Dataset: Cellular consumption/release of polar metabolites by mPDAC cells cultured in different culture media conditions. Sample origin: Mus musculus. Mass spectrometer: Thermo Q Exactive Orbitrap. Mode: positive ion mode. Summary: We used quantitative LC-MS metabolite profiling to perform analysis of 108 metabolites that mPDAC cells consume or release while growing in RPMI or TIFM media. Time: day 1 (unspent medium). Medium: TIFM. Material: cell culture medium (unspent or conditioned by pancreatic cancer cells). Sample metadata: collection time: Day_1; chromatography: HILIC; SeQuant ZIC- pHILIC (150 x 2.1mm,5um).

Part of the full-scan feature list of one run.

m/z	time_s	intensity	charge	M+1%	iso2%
516.391	142	1.2e5	-	-	-
244.192	143	8.9e5	1	19	-
226.181	143	5.4e5	1	22	-
456.448	143	3.7e5	-	-	-
428.250	143	2.6e5	-	-	-
219.143	143	1.8e5	-	-	-
467.349	143	1.5e5	-	-	-
420.426	143	9.7e4	-	-	-
472.443	143	9.2e4	-	-	-
221.170	143	8.0e4	-	-	-
270.192	144	3.7e5	-	-	-
357.280	144	3.4e5	-	-	-
384.224	144	2.8e5	-	-	-
496.364	144	1.8e5	-	-	-
515.414	144	7.2e4	-	-	-
253.165	146	2.0e5	-	-	-
745.560	146	1.5e5	-	-	-
294.192	146	1.5e5	-	-	-
398.364	146	9.2e4	-	-	-
753.803	146	8.9e4	-	-	-
285.291	146	8.3e4	-	-	-
400.380	147	6.8e5	1	29	-
283.176	147	6.8e5	-	-	-
190.144	147	2.7e5	-	-	-
262.145	147	1.4e5	-	-	-
212.165	147	1.3e5	-	-	-
327.202	147	1.3e5	-	-	-
336.327	147	1.3e5	-	-	-
773.590	147	9.6e4	-	-	-
367.197	147	7.6e4	-	-	-
163.076	147	5.7e4	-	-	-
156.139	148	3.7e5	-	-	-
128.107	148	3.0e5	-	-	-
654.440	148	2.3e5	-	-	-
320.367	148	2.2e5	-	-	-
230.176	148	1.7e5	-	-	-
323.171	148	1.6e5	-	-	-
485.273	148	1.3e5	-	-	-
276.145	148	1.0e5	-	-	-
453.345	148	9.3e4	-	-	-
198.113	148	8.7e4	-	-	-
316.176	149	9.8e5	1	12	-
261.122	149	9.2e5	-	-	-
200.146	149	4.6e5	-	-	-
236.167	149	2.5e5	-	-	-
340.198	149	2.5e5	-	-	-
306.182	149	2.2e5	-	-	-
209.139	149	2.0e5	-	-	-
360.363	149	1.7e5	-	-	-
218.139	149	1.6e5	-	-	-
428.375	149	1.6e5	-	-	-
218.157	149	1.5e5	-	-	-
215.128	149	1.4e5	-	-	-
374.172	149	1.4e5	-	-	-
193.157	149	1.4e5	-	-	-
228.124	149	1.4e5	-	-	-
186.113	149	1.3e5	-	-	-
183.102	149	1.3e5	-	-	-
185.093	149	1.3e5	-	-	-
210.088	149	1.1e5	-	-	-
250.166	149	1.0e5	-	-	-
245.139	149	9.7e4	-	-	-
170.118	149	9.7e4	-	-	-
240.171	149	9.5e4	-	-	-
201.160	149	9.3e4	-	-	-
212.129	149	8.6e4	-	-	-
231.124	149	8.4e4	-	-	-
523.457	149	8.3e4	-	-	-
196.097	149	8.2e4	-	-	-
592.501	149	7.6e4	-	-	-
321.132	150	7.6e5	1	14	-
165.114	150	5.9e5	-	-	-
205.147	150	3.0e5	-	-	-
340.260	150	2.1e5	-	-	-
257.150	150	1.9e5	-	-	-
121.097	150	1.7e5	-	-	-
201.113	150	1.6e5	-	-	-
202.087	150	1.5e5	-	-	-
296.171	150	1.4e5	-	-	-
266.197	150	1.4e5	-	-	-
148.097	150	1.3e5	-	-	-
159.113	150	9.2e4	-	-	-
455.336	150	9.1e4	-	-	-
216.124	150	8.7e4	-	-	-
189.149	150	8.3e4	-	-	-
177.113	150	8.0e4	-	-	-
188.129	150	7.8e4	-	-	-
570.459	150	7.5e4	-	-	-
194.085	151	8.5e5	1	11	-
184.061	151	5.2e5	-	-	-
280.166	151	4.4e5	-	-	-
302.148	151	2.5e5	-	-	-
185.129	151	2.0e5	-	-	-
246.171	151	1.8e5	-	-	-
712.579	151	1.7e5	-	-	-
100.076	151	1.1e5	-	-	-
173.129	151	1.1e5	-	-	-
133.086	151	1.0e5	-	-	-
174.909	151	9.1e4	-	-	-
134.118	151	8.5e4	-	-	-
170.129	151	7.9e4	-	-	-
282.119	151	7.6e4	-	-	-
176.092	151	7.2e4	-	-	-
102.128	151	6.8e4	-	-	-
213.114	151	6.7e4	-	-	-
683.544	153	2.6e5	1	35	-
169.134	153	2.3e5	-	-	-
204.124	153	1.7e5	-	-	-
739.607	153	1.7e5	-	-	-
158.082	153	1.5e5	-	-	-
846.683	153	1.0e5	-	-	-
342.203	153	9.0e4	-	-	-
980.278	153	5.8e4	-	-	-
149.119	154	2.2e5	-	-	-
128.071	154	8.2e4	-	-	-
276.182	154	7.9e4	-	-	-
662.513	154	5.2e4	-	-	-
127.087	155	2.1e5	-	-	-
587.342	155	1.2e5	-	-	-
150.113	155	1.0e5	-	-	-
124.087	156	7.8e5	1	7	-
227.176	156	2.6e5	-	-	-
335.358	156	1.8e5	-	-	-
154.045	156	9.8e4	-	-	-
366.399	156	5.4e4	-	-	-
222.113	156	5.2e4	-	-	-
152.111	157	4.9e5	-	-	-
114.092	157	4.6e5	-	-	-
172.117	157	4.4e5	-	-	-
234.078	157	4.0e5	1	11	-
190.128	157	3.7e5	-	-	-
188.121	157	3.0e5	-	-	-
491.139	157	2.1e5	1	20	-
189.124	157	9.1e4	-	-	-
212.085	157	8.8e4	-	-	-
615.372	157	8.8e4	-	-	-
131.118	157	5.1e4	-	-	-
130.062	157	5.1e4	-	-	-
104.074	157	5.0e4	-	-	-
242.285	157	4.5e4	-	-	-
273.038	159	9.2e4	-	-	-
298.090	159	8.7e4	-	-	-
147.064	159	8.4e4	-	-	-
139.018	159	5.0e4	-	-	-
235.119	159	4.1e4	-	-	-
247.167	160	6.4e4	-	-	-
333.335	161	1.8e5	-	-	-
172.097	161	1.4e5	-	-	-
208.065	161	1.0e5	-	-	-
184.109	161	6.2e4	-	-	-
201.088	161	6.2e4	-	-	-
117.066	161	4.7e4	-	-	-
113.071	162	3.0e5	-	-	-
89.071	162	8.6e4	-	-	-
206.139	162	4.9e4	-	-	-
107.081	162	3.9e4	-	-	-
191.111	164	2.0e5	-	-	-
166.108	164	1.2e5	-	-	-
318.155	164	4.1e4	-	-	-
151.087	164	3.8e4	-	-	-
228.233	164	3.7e4	-	-	-
125.071	165	3.3e5	-	-	-
138.092	165	7.6e4	-	-	-
133.076	165	6.6e4	-	-	-
164.092	165	6.0e4	-	-	-
140.119	165	5.1e4	-	-	-
134.072	165	5.1e4	-	-	-
217.108	165	4.0e4	-	-	-
332.332	166	6.4e5	-	-	-
180.125	166	1.3e5	-	-	-
106.077	166	6.0e4	-	-	-
213.074	166	5.0e4	-	-	-
255.129	166	4.2e4	-	-	-
136.097	166	4.0e4	-	-	-
164.067	167	8.5e4	-	-	-
322.911	167	8.2e4	-	-	-
214.254	167	7.9e4	-	-	-
221.101	167	5.9e4	-	-	-
168.124	168	6.6e5	1	7	-
156.077	168	1.0e5	-	-	-
148.118	168	8.8e4	-	-	-
252.145	168	5.2e4	-	-	-
208.134	168	4.8e4	-	-	-
151.097	170	5.6e5	1	10	-
137.091	170	1.0e5	-	-	-
294.207	170	8.9e4	-	-	-
239.080	170	4.2e4	-	-	-
143.082	171	3.0e5	-	-	-
311.130	171	2.9e5	-	-	-
308.131	172	5.5e5	-	-	-
143.155	172	9.6e4	-	-	-
174.128	172	3.7e4	-	-	-
74.097	173	7.7e5	-	-	-
310.133	173	1.6e5	1	32	-
413.109	173	9.6e4	-	-	-
146.111	173	7.4e4	-	-	-
159.500	173	5.3e4	-	-	-
220.150	173	4.7e4	-	-	-
152.071	173	3.9e4	-	-	-
141.079	174	4.0e5	-	-	-
